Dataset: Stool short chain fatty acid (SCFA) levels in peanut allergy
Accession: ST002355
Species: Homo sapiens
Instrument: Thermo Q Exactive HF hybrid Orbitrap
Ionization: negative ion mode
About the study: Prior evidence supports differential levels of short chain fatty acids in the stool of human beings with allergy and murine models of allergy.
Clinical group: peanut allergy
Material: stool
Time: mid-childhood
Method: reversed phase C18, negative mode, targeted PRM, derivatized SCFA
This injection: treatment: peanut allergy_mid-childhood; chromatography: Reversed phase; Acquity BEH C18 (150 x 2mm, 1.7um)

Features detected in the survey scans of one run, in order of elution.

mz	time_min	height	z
314.874	8.88	6.8e3	-
207.984	8.88	6.8e3	-
215.886	8.88	7.1e3	-
185.006	8.88	7.0e3	-
277.011	8.89	1.2e4	-
303.074	8.89	8.5e3	-
184.895	8.89	7.1e3	-
307.875	8.89	6.8e3	-
154.927	8.89	5.9e3	-
209.921	8.89	9.0e3	-
166.926	8.89	7.9e3	-
322.141	8.90	2.3e4	-
217.163	8.90	1.2e4	-
309.997	8.90	1.1e4	-
349.029	8.90	7.9e3	-
242.875	8.90	6.1e3	-
183.006	8.90	7.6e3	-
405.000	8.90	7.4e3	-
495.029	8.90	7.2e3	-
221.842	8.90	7.2e3	-
379.234	8.90	7.1e3	-
283.947	8.90	7.0e3	-
304.917	8.90	6.9e3	-
317.043	8.91	8.3e3	-
342.825	8.91	6.6e3	-
195.004	8.91	6.3e3	-
300.992	8.91	2.0e4	-
208.984	8.91	1.9e4	-
181.976	8.91	1.2e4	-
312.973	8.91	1.2e4	-
251.051	8.91	8.2e3	-
272.899	8.91	7.9e3	-
245.004	8.91	7.1e3	-
403.878	8.91	7.1e3	-
252.994	8.91	6.9e3	-
418.997	8.91	6.5e3	-
181.009	8.91	6.0e3	-
464.117	8.92	1.0e4	-
362.941	8.92	6.3e3	-
343.906	8.92	6.2e3	-
437.098	8.92	2.1e4	-
363.009	8.92	1.2e4	-
272.980	8.92	8.3e3	-
439.095	8.92	7.7e3	-
343.022	8.92	7.6e3	-
305.007	8.92	2.0e4	-
170.987	8.92	1.8e4	-
174.997	8.92	1.0e4	-
237.015	8.92	8.6e3	-
367.040	8.92	7.3e3	-
173.081	8.92	6.9e3	-
425.026	8.92	6.3e3	-
190.993	8.93	2.4e4	-
235.861	8.93	2.2e4	-
219.045	8.93	1.6e4	-
209.921	8.93	8.7e3	-
347.013	8.93	7.7e3	-
188.887	8.93	7.2e3	-
207.877	8.93	6.5e3	-
156.894	8.93	6.2e3	-
164.896	8.93	6.0e3	-
282.978	8.93	1.2e4	-
338.136	8.93	1.1e4	-
377.044	8.93	8.0e3	-
265.951	8.94	9.2e3	-
411.010	8.94	9.1e3	-
343.002	8.94	7.8e3	-
325.012	8.94	8.4e3	-
195.004	8.94	6.7e3	-
253.030	8.94	6.5e3	-
327.992	8.94	6.5e3	-
237.110	8.95	1.6e4	-
322.104	8.95	1.1e4	-
469.227	8.95	9.6e3	-
452.194	8.95	9.3e3	-
333.038	8.95	8.0e3	-
346.997	8.95	8.7e3	-
355.003	8.95	7.6e3	-
224.921	8.95	6.8e3	-
427.005	8.95	6.5e3	-
207.984	8.95	6.4e3	-
259.020	8.95	6.4e3	-
441.020	8.95	6.0e3	-
369.019	8.96	7.1e3	-
333.938	8.96	6.8e3	-
443.016	8.96	6.0e3	-
302.091	8.96	8.8e3	-
349.029	8.96	8.5e3	-
329.110	8.96	7.7e3	-
284.980	8.96	6.5e3	-
461.007	8.96	6.2e3	-
459.011	8.96	6.2e3	-
375.878	8.96	9.4e3	-
209.921	8.96	8.8e3	-
334.102	8.96	8.0e3	-
241.072	8.96	7.9e3	-
333.898	8.96	7.7e3	-
327.047	8.96	6.6e3	-
409.051	8.96	6.6e3	-
150.946	8.96	6.4e3	-
321.904	8.96	6.2e3	-
174.997	8.97	9.7e3	-
242.014	8.97	7.6e3	-
185.006	8.97	7.0e3	-
215.886	8.97	7.4e3	-
162.998	8.97	7.2e3	-
207.877	8.97	6.6e3	-
395.015	8.97	6.4e3	-
344.144	8.98	1.2e4	-
283.947	8.98	6.8e3	-
261.017	8.98	2.1e4	-
170.987	8.98	1.8e4	-
207.005	8.98	1.0e4	-
341.126	8.98	8.4e3	-
226.110	8.98	6.6e3	-
314.874	8.98	6.2e3	-
365.003	8.99	7.5e3	-
272.899	8.99	7.4e3	-
309.014	8.99	7.3e3	-
220.984	8.99	7.3e3	-
418.996	8.99	6.4e3	-
190.993	8.99	2.4e4	-
207.984	8.99	6.8e3	-
227.011	9.00	6.5e3	-
217.029	9.00	5.9e3	-
333.054	9.00	8.2e3	-
232.944	9.01	7.7e3	-
286.912	9.01	7.0e3	-
190.993	9.01	2.6e4	-
304.917	9.01	8.8e3	-
259.856	9.01	6.3e3	-
235.861	9.02	2.0e4	-
443.866	9.02	1.1e4	-
317.830	9.02	8.7e3	-
369.019	9.02	8.2e3	-
207.877	9.02	6.3e3	-
294.999	9.02	7.5e3	-
224.921	9.02	7.1e3	-
352.872	9.02	6.2e3	-
429.860	9.02	6.1e3	-
300.992	9.03	1.7e4	-
403.878	9.03	7.3e3	-
194.056	9.03	6.1e3	-
275.906	9.03	5.9e3	-
337.187	9.03	1.1e4	-
208.072	9.03	9.4e3	-
155.865	9.03	7.1e3	-
207.984	9.03	6.8e3	-
321.904	9.03	6.8e3	-
249.964	9.03	6.7e3	-
212.998	9.04	8.9e3	-
248.582	9.04	6.9e3	-
362.941	9.04	6.6e3	-
360.994	9.04	6.5e3	-
314.874	9.04	6.3e3	-
347.244	9.04	2.6e4	-
332.997	9.04	1.6e4	-
477.038	9.04	8.7e3	-
347.013	9.04	7.9e3	-
193.099	9.05	9.5e3	-
233.947	9.05	8.5e3	-
329.043	9.05	8.0e3	-
235.003	9.05	7.5e3	-
333.938	9.05	6.5e3	-
284.980	9.05	6.1e3	-
199.804	9.05	1.4e4	-
174.997	9.05	9.9e3	-
307.891	9.05	7.8e3	-
215.013	9.05	7.4e3	-
283.947	9.05	6.0e3	-
207.877	9.06	6.5e3	-
187.888	9.06	6.5e3	-
272.981	9.06	6.1e3	-
307.875	9.06	7.2e3	-
401.122	9.07	2.5e4	-
286.976	9.07	8.2e3	-
171.065	9.07	6.2e3	-
324.017	9.07	7.8e3	-
164.996	9.07	6.6e3	-
154.927	9.07	6.2e3	-
201.906	9.08	1.2e4	-
315.833	9.08	1.1e4	-
299.026	9.08	8.7e3	-
241.072	9.08	8.4e3	-
345.032	9.08	7.4e3	-
230.909	9.08	6.7e3	-
235.992	9.09	1.6e4	-
319.022	9.09	1.6e4	-
470.143	9.09	1.1e4	-
396.891	9.09	1.0e4	-
174.997	9.09	1.0e4	-
327.992	9.09	9.0e3	-
399.920	9.09	6.7e3	-
235.861	9.09	2.1e4	-
283.134	9.09	1.0e4	-
193.926	9.09	8.2e3	-
419.016	9.09	6.1e3	-
311.016	9.10	8.3e3	-
164.897	9.10	6.7e3	-
403.878	9.10	6.1e3	-
283.947	9.10	5.9e3	-
253.108	9.10	2.4e4	-
308.156	9.10	1.7e4	-
449.007	9.10	1.3e4	-
200.919	9.10	6.7e3	-
375.029	9.10	6.4e3	-
160.935	9.11	2.5e4	-
267.026	9.11	1.1e4	-
194.905	9.11	1.1e4	-
215.013	9.11	7.4e3	-
195.810	9.11	2.3e4	-
217.009	9.11	7.2e3	-
466.997	9.11	6.6e3	-
228.908	9.11	6.5e3	-
207.984	9.11	6.5e3	-
185.027	9.11	8.8e3	-
186.998	9.11	8.3e3	-
377.024	9.11	8.3e3	-
321.038	9.11	8.0e3	-
156.894	9.11	7.6e3	-
367.159	9.11	6.0e3	-
425.026	9.12	7.1e3	-
318.875	9.12	6.4e3	-
199.002	9.12	8.3e3	-
155.865	9.12	6.6e3	-
242.014	9.13	6.6e3	-
328.904	9.13	2.0e4	-
443.096	9.13	1.6e4	-
174.997	9.13	1.1e4	-
495.029	9.13	8.4e3	-
367.040	9.13	8.0e3	-
287.012	9.13	6.7e3	-
415.137	9.14	1.2e4	-
324.176	9.14	1.0e4	-
245.004	9.14	8.6e3	-
201.932	9.14	6.8e3	-
207.877	9.14	6.4e3	-
322.998	9.14	9.3e3	-
187.038	9.14	8.9e3	-
184.895	9.14	6.4e3	-
235.003	9.15	7.3e3	-
248.080	9.15	2.1e4	-
170.987	9.15	1.6e4	-
248.004	9.15	1.4e4	-
334.992	9.15	1.0e4	-
343.022	9.15	9.3e3	-
330.899	9.15	8.4e3	-
209.920	9.15	8.1e3	-
333.054	9.15	7.9e3	-
355.003	9.16	8.6e3	-
408.224	9.16	8.6e3	-
288.996	9.16	8.0e3	-
237.101	9.16	1.9e4	-
207.984	9.17	7.1e3	-
380.999	9.17	1.0e4	-
421.013	9.17	8.1e3	-
259.856	9.17	7.1e3	-
442.894	9.18	9.9e3	-
176.951	9.18	8.5e3	-
166.926	9.18	7.9e3	-
151.039	9.19	2.3e4	-
481.013	9.19	1.5e4	-
296.890	9.19	1.2e4	-
250.145	9.19	9.4e3	-
236.759	9.19	9.1e3	-
164.996	9.19	8.4e3	-
188.887	9.19	8.3e3	-
413.026	9.19	1.7e4	-
389.006	9.19	1.6e4	-
292.987	9.19	1.4e4	-
469.227	9.19	1.9e4	-
313.012	9.19	1.5e4	-
274.992	9.19	1.2e4	-
183.007	9.19	9.2e3	-
285.017	9.20	1.5e4	-
216.937	9.20	8.9e3	-
257.002	9.21	1.8e4	-
347.034	9.21	1.6e4	-
222.983	9.21	1.6e4	-
256.985	9.21	1.5e4	-
379.040	9.21	1.2e4	-
277.184	9.21	1.2e4	-
396.891	9.21	1.1e4	-
195.005	9.21	1.0e4	-
417.001	9.21	1.4e4	-
309.154	9.22	2.6e4	-
301.048	9.22	2.4e4	-
298.996	9.23	2.5e4	-
339.053	9.23	2.3e4	-
230.987	9.23	2.1e4	-
198.922	9.23	2.1e4	-
153.052	9.23	1.8e4	-
347.013	9.23	1.8e4	-
304.987	9.24	2.8e4	-
358.147	9.24	2.8e4	-
216.992	9.24	2.5e4	-
172.940	9.24	2.4e4	-
283.021	9.24	2.3e4	-
283.049	9.24	2.1e4	-
395.035	9.24	2.1e4	-
448.042	9.24	2.0e4	-
152.996	9.24	1.8e4	-
354.079	9.24	2.8e4	-
288.991	9.24	2.7e4	-
389.077	9.24	2.7e4	-
269.002	9.24	2.6e4	-
263.012	9.24	2.6e4	-
265.011	9.24	2.3e4	-
489.316	9.24	2.3e4	-
248.999	9.24	2.3e4	-
312.172	9.24	2.1e4	-
170.986	9.24	2.0e4	-
278.118	9.24	1.9e4	-
196.984	9.24	1.7e4	-
190.888	9.24	1.6e4	-
338.988	9.25	2.8e4	-
385.031	9.25	2.7e4	-
289.154	9.25	2.5e4	-
285.000	9.25	2.3e4	-
254.989	9.25	2.1e4	-
219.045	9.26	2.7e4	-
235.861	9.26	2.2e4	-
163.940	9.26	1.5e4	-
331.022	9.26	2.5e4	-
241.892	9.26	1.4e4	-
212.998	9.26	1.1e4	-
241.135	9.27	2.3e4	-
236.995	9.27	2.0e4	-
367.020	9.27	1.9e4	-
292.987	9.27	1.5e4	-
209.935	9.28	1.7e4	-
182.899	9.28	1.7e4	-
219.950	9.28	1.4e4	-
190.993	9.28	2.0e4	-
297.017	9.28	1.2e4	-
302.991	9.28	1.2e4	-
209.920	9.28	9.4e3	-
250.145	9.28	8.4e3	-
292.011	9.28	7.6e3	-
253.955	9.28	2.0e4	-
342.007	9.28	1.4e4	-
244.087	9.28	1.4e4	-
311.833	9.28	1.1e4	-
221.902	9.28	1.0e4	-
150.946	9.28	9.9e3	-
447.028	9.28	9.2e3	-
264.934	9.29	1.0e4	-
310.001	9.29	6.9e3	-
237.101	9.29	1.6e4	-
174.997	9.29	1.3e4	-
172.829	9.29	1.2e4	-
247.924	9.29	9.3e3	-
234.934	9.29	9.3e3	-
193.926	9.29	7.4e3	-
327.992	9.29	6.5e3	-
160.935	9.30	2.3e4	-
334.992	9.30	1.3e4	-
250.887	9.30	1.2e4	-
198.922	9.30	1.2e4	-
411.010	9.30	1.1e4	-
219.862	9.30	9.0e3	-
183.004	9.30	7.7e3	-
216.937	9.30	8.8e3	-
393.019	9.30	8.4e3	-
242.014	9.30	6.9e3	-
343.022	9.30	6.8e3	-
329.043	9.30	6.7e3	-
287.012	9.30	6.6e3	-
265.911	9.31	1.7e4	-
282.110	9.31	1.5e4	-
433.094	9.31	1.1e4	-
329.007	9.31	9.4e3	-
349.029	9.31	8.1e3	-
356.023	9.31	7.8e3	-
265.890	9.31	9.9e3	-
267.909	9.31	9.3e3	-
214.994	9.31	8.0e3	-
267.848	9.32	2.2e4	-
195.810	9.32	1.8e4	-
315.833	9.32	1.1e4	-
308.125	9.32	8.8e3	-
304.914	9.32	7.3e3	-
226.900	9.32	7.0e3	-
259.816	9.32	1.5e4	-
187.941	9.32	8.3e3	-
403.878	9.32	7.7e3	-
164.897	9.32	6.9e3	-
425.026	9.33	8.0e3	-
209.920	9.33	6.7e3	-
396.994	9.33	6.4e3	-
249.019	9.33	6.4e3	-
245.021	9.33	9.2e3	-
236.979	9.33	7.9e3	-
162.998	9.33	6.9e3	-
471.242	9.34	2.8e4	1
173.828	9.34	2.2e4	-
196.984	9.34	8.7e3	-
359.998	9.34	7.1e3	-
207.102	9.34	2.2e4	-
168.835	9.34	1.3e4	-
